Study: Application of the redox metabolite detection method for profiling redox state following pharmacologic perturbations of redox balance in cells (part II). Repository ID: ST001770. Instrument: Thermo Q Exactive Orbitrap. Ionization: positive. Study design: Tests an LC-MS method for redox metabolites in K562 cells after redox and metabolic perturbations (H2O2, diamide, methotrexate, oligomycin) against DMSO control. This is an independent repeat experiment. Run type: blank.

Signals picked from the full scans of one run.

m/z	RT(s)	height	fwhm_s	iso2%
478.389	395	4.2e4	33	-
492.405	395	3.7e4	39	-
255.232	395	3.5e4	33	-
451.302	395	3.4e4	33	-
446.347	395	3.3e4	15	-
201.160	395	3.1e4	9	-
193.122	395	3.1e4	31	-
128.071	395	3.0e4	13	-
275.258	395	3.0e4	9	-
202.107	395	3.0e4	9	-
121.101	395	2.7e4	11	-
374.857	397	4.0e4	15	-
140.972	397	3.6e4	9	-
137.096	397	3.1e4	13	-
211.108	397	2.8e4	15	-
217.107	400	3.9e4	9	-
126.091	400	3.6e4	9	-
229.199	400	3.3e4	18	-
590.426	400	3.0e4	11	-
186.185	402	4.0e4	48	-
198.185	402	3.5e4	11	-
158.118	402	3.2e4	13	-
177.055	404	3.7e4	9	-
463.147	406	3.8e4	42	-
186.149	406	3.7e4	11	-
112.087	406	3.6e4	11	-
236.222	406	3.3e4	20	-
188.129	406	3.0e4	13	-
194.154	406	2.8e4	13	-
182.190	406	2.5e4	11	-
171.100	408	4.4e4	13	-
224.164	408	4.1e4	77	-
290.269	408	3.8e4	31	-
128.071	408	3.1e4	9	-
246.134	408	2.8e4	9	-
183.138	408	2.6e4	11	-
182.118	408	2.2e4	9	-
476.395	411	3.5e4	11	-
200.201	411	2.7e4	9	-
159.157	411	2.5e4	9	-
